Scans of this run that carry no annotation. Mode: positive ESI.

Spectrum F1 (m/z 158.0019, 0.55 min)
Product m/z	Height (%)
78.9966	10
97.0069	36
106.9912	52
125.0016	100
130.0069	3
148.0174	4
158.0017	3

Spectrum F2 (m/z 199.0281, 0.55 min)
Product m/z	Height (%)
97.0070	18
106.9913	37
125.0017	100
148.0175	5
158.0019	50
176.0123	37

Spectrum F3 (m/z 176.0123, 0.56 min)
Product m/z	Height (%)
78.9967	4
97.0070	22
106.9912	31
125.0017	100
130.0070	3
148.0175	7
158.0019	24
176.0123	20

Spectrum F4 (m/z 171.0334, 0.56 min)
Product m/z	Height (%)
78.9967	6
97.0070	58
120.0229	37
130.0072	39
148.0175	100
171.0334	4

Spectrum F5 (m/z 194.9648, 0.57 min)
Product m/z	Height (%)
89.0593	6
109.9580	100
112.9660	4
121.1005	4
135.0433	10
136.0469	23
149.0959	4
153.9473	20
171.9579	27
177.0898	3
194.9651	19

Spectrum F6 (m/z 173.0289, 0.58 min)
Product m/z	Height (%)
99.0027	9
122.0185	52
132.0028	12
150.0133	100
173.0291	5

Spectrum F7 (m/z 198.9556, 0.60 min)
Product m/z	Height (%)
78.9969	4
90.9761	30
97.0070	18
106.9913	35
125.0018	100
148.0178	4
158.0019	48
176.0124	39
198.9555	4

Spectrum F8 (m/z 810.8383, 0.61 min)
Product m/z	Height (%)
90.9761	49
158.9631	52
170.9615	6
226.9502	100
226.9730	4
294.9372	3
362.9247	22
430.9100	11

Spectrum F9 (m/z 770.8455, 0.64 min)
Product m/z	Height (%)
90.9761	35
158.9631	46
226.9501	100
294.9371	4
362.9242	23
430.9109	13

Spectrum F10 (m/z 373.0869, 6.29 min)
Product m/z	Height (%)
81.0695	31
83.0487	22
85.0643	19
93.0692	32
95.0484	30
95.0850	25
99.0435	22
100.1111	33
105.0691	28
107.0848	35
109.0641	25
109.1007	25
111.0434	24
113.0589	20
119.0847	31
121.0642	22
121.1004	26
128.0697	25
131.0846	23
133.1004	25
135.0795	33
137.0952	19
143.0847	25
145.1001	27
147.1160	20
149.0952	33
151.0743	22
152.1064	43
159.1160	24
167.1060	22
169.1319	33
182.1534	26
210.1479	45
305.2575	22
355.1865	20
373.0876	100

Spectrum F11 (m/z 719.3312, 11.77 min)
Product m/z	Height (%)
371.1602	100
719.3293	32

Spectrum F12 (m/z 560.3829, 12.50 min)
Product m/z	Height (%)
85.1008	11
265.0609	73
391.2009	47
517.3410	100

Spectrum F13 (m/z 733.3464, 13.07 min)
Product m/z	Height (%)
371.1601	91
385.1761	100
661.1778	4
667.0354	3
679.3729	3
682.3190	3
685.2140	4
689.5283	4
691.6951	5
696.3099	4
697.3740	4
698.6768	3
699.7212	3
699.8431	4
704.9700	3
705.3882	5
705.9904	4
706.2694	4
709.2090	5
710.9816	4
711.4919	3
719.3926	7
719.9882	4
720.8100	4
721.3115	4
721.9047	7
722.0691	9
722.4016	4
725.6587	4
727.5735	3
728.0550	3
733.3486	66

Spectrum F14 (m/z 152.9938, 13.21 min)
Product m/z	Height (%)
79.9961	6
88.0037	14
88.9518	17
89.0014	100
97.0089	7
98.0066	50
100.0136	26
101.0104	17
106.9622	5
109.0188	4
111.0195	6
111.9676	76
112.0171	58
115.9632	6
117.9587	28
118.9667	5
121.0225	3
129.9780	37
133.9736	3
135.9691	17
140.9745	12
152.9939	10

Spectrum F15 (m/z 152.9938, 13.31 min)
Product m/z	Height (%)
79.9959	7
88.0037	15
88.0227	4
88.9518	20
89.0014	100
97.0090	9
98.0065	51
100.0138	21
101.0105	16
106.9622	6
109.0184	4
111.0194	8
111.9676	97
112.0171	46
115.9633	5
117.9587	28
118.9665	4
129.9780	53
130.0159	4
133.9733	4
135.9693	16
140.9746	13
152.9940	11

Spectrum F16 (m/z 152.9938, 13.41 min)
Product m/z	Height (%)
79.9961	4
88.0036	11
88.0228	5
88.9518	24
89.0014	82
97.0090	6
98.0066	42
100.0137	18
101.0105	13
106.9620	6
107.0847	4
109.0185	4
109.1006	4
111.0194	5
111.9675	100
112.0172	40
115.9635	4
117.9587	22
118.9663	5
129.9780	58
130.0158	4
133.9734	3
135.9693	13
140.9744	10
152.9938	12

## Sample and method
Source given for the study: environmental samples
Mass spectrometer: Q Exactive
Study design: Non-targeted LC-MS/MS of seawater dissolved organic matter and sea spray aerosol from a mesocosm experiment with induced phytoplankton blooms. Samples come from three blooms and replicate mesocosm tanks (MART A, B, C), with filter, PPL and methanol blanks.
Setting: BEAST 2018 mesocosm experiment
Material: sea spray aerosol
Bloom: 3
Title: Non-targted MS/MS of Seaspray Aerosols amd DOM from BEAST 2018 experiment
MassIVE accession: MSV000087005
